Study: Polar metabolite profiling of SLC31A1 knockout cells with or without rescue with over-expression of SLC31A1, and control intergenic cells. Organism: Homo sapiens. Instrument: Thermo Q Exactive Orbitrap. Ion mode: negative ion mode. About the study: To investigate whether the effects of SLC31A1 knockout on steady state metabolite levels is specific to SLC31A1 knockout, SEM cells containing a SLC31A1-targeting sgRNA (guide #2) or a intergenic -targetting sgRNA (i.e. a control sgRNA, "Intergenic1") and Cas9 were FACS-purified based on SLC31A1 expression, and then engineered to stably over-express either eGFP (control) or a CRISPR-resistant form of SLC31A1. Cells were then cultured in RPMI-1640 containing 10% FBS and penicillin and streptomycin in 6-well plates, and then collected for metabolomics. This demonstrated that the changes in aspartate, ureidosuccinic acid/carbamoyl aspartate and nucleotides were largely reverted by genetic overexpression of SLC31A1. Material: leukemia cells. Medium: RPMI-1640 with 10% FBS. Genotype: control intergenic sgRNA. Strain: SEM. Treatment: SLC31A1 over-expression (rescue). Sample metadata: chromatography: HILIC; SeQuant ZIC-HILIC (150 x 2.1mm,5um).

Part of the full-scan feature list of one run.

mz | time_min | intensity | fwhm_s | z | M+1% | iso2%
192.988 | 10.12 | 4.3e5 | 11 | - | - | -
197.996 | 10.12 | 4.2e5 | 8 | - | - | -
348.909 | 10.12 | 4.1e5 | 8 | - | - | -
268.937 | 10.12 | 3.9e5 | 8 | - | - | -
212.963 | 10.12 | 3.8e5 | 10 | - | - | -
261.025 | 10.12 | 3.7e5 | 18 | - | - | -
200.986 | 10.12 | 3.1e5 | 37 | - | - | -
125.024 | 10.12 | 2.7e5 | 19 | - | - | -
179.046 | 10.12 | 2.6e5 | 5 | - | - | -
401.990 | 10.12 | 2.6e5 | 8 | - | - | -
566.979 | 10.14 | 2.4e6 | 10 | 1 | 21 | 9
248.984 | 10.14 | 6.8e5 | 11 | - | - | -
271.931 | 10.14 | 6.3e5 | 10 | 1 | 26 | -
398.019 | 10.15 | 1.6e6 | 13 | 1 | 22 | -
259.057 | 10.15 | 1.1e6 | 10 | 1 | 13 | -
466.002 | 10.15 | 7.6e5 | 12 | 1 | 24 | -
251.041 | 10.15 | 4.9e5 | 20 | - | - | -
275.041 | 10.15 | 4.8e5 | 21 | - | - | -
447.991 | 10.15 | 4.7e5 | 13 | 1 | 44 | 19
435.078 | 10.15 | 3.3e5 | 12 | - | - | -
197.978 | 10.18 | 6.5e5 | 26 | - | - | -
192.911 | 10.18 | 4.2e5 | 24 | - | - | -
446.034 | 10.18 | 3.1e5 | 10 | - | - | -
256.046 | 10.18 | 2.8e5 | 15 | - | - | -
259.022 | 10.18 | 2.6e5 | 10 | - | - | -
448.005 | 10.20 | 3.1e5 | 12 | - | - | -
277.931 | 10.20 | 6.8e5 | 16 | - | - | -
293.052 | 10.20 | 4.4e5 | 13 | - | - | -
280.943 | 10.22 | 7.1e5 | 16 | 1 | 26 | -
277.928 | 10.23 | 9.6e5 | 16 | - | - | -
337.106 | 10.23 | 5.3e5 | 12 | 1 | 27 | -
429.058 | 10.23 | 5.2e5 | 12 | - | - | -
277.956 | 10.23 | 5.1e5 | 14 | - | - | -
222.062 | 10.23 | 4.8e5 | 12 | - | - | -
248.078 | 10.23 | 4.3e5 | 13 | - | - | -
141.019 | 10.23 | 3.9e5 | 30 | - | - | -
487.101 | 10.23 | 2.8e5 | 10 | - | - | -
163.113 | 10.23 | 2.7e5 | 61 | - | - | -
346.008 | 10.25 | 5.3e5 | 10 | 1 | 6 | -
272.883 | 10.26 | 2.0e6 | 23 | - | - | -
328.981 | 10.26 | 1.1e6 | 10 | - | - | -
98.025 | 10.26 | 6.0e5 | 128 | - | - | -
205.035 | 10.26 | 3.3e5 | 24 | - | - | -
186.953 | 10.26 | 3.1e5 | 14 | - | - | -
281.935 | 10.26 | 2.9e5 | 11 | - | - | -
327.985 | 10.28 | 2.7e5 | 10 | - | - | -
303.036 | 10.28 | 5.0e5 | 15 | - | - | -
268.030 | 10.28 | 4.9e5 | 13 | - | - | -
186.038 | 10.28 | 4.4e5 | 13 | - | - | -
197.996 | 10.28 | 4.2e5 | 6 | - | - | -
277.923 | 10.28 | 3.8e5 | 11 | - | - | -
323.029 | 10.28 | 3.6e5 | 13 | - | - | -
313.045 | 10.28 | 3.1e5 | 10 | - | - | -
303.053 | 10.31 | 1.5e6 | 8 | - | - | -
251.004 | 10.31 | 1.3e6 | 11 | - | - | -
320.080 | 10.31 | 7.9e5 | 10 | - | - | -
232.925 | 10.31 | 4.8e5 | 3 | - | - | -
103.040 | 10.31 | 4.6e5 | 13 | - | - | -
220.046 | 10.31 | 4.4e5 | 16 | - | - | -
260.934 | 10.31 | 3.5e5 | 11 | - | - | -
219.015 | 10.31 | 3.4e5 | 16 | - | - | -
277.964 | 10.31 | 3.2e5 | 14 | - | - | -
250.007 | 10.33 | 3.3e5 | 11 | - | - | -
101.024 | 10.34 | 2.1e6 | 69 | - | - | -
302.534 | 10.34 | 1.6e6 | 15 | - | - | -
628.058 | 10.34 | 1.1e6 | 13 | 1 | 20 | 6
613.141 | 10.34 | 9.7e5 | 11 | - | - | -
246.955 | 10.34 | 7.7e5 | 11 | - | - | -
198.954 | 10.34 | 5.9e5 | 51 | - | - | -
755.075 | 10.34 | 5.0e5 | 13 | - | - | -
197.978 | 10.34 | 5.0e5 | 29 | - | - | -
184.955 | 10.34 | 4.0e5 | 11 | - | - | -
319.048 | 10.34 | 3.2e5 | 10 | - | - | -
127.999 | 10.34 | 3.1e5 | 37 | - | - | -
302.057 | 10.34 | 3.1e5 | 6 | - | - | -
153.990 | 10.34 | 2.9e5 | 13 | - | - | -
347.043 | 10.36 | 2.2e6 | 11 | 1 | 14 | -
365.053 | 10.36 | 1.7e6 | 10 | 1 | 14 | -
195.906 | 10.36 | 1.0e6 | 27 | - | - | -
346.047 | 10.36 | 6.2e5 | 9 | - | - | -
273.883 | 10.36 | 5.1e5 | 21 | - | - | -
73.030 | 10.36 | 4.0e5 | 27 | - | - | -
364.057 | 10.36 | 3.9e5 | 10 | - | - | -
96.985 | 10.36 | 2.8e5 | 46 | - | - | -
268.916 | 10.39 | 4.3e5 | 6 | - | - | -
248.041 | 10.39 | 4.0e5 | 11 | - | - | -
258.038 | 10.39 | 3.8e5 | 10 | - | - | -
389.986 | 10.39 | 3.7e5 | 10 | - | - | -
166.054 | 10.39 | 3.6e5 | 19 | - | - | -
361.018 | 10.39 | 3.6e5 | 8 | - | - | -
313.004 | 10.39 | 3.3e5 | 19 | - | - | -
219.051 | 10.39 | 2.9e5 | 11 | - | - | -
157.123 | 10.39 | 2.8e5 | 53 | - | - | -
168.991 | 10.39 | 2.6e5 | 10 | - | - | -
382.080 | 10.39 | 2.6e5 | 12 | - | - | -
173.026 | 10.39 | 2.6e5 | 14 | - | - | -
494.891 | 10.41 | 2.9e6 | 26 | 1 | 27 | 10
586.993 | 10.41 | 3.3e5 | 12 | 1 | 27 | -
294.993 | 10.42 | 8.5e5 | 19 | - | - | -
196.903 | 10.42 | 2.8e5 | 21 | - | - | -
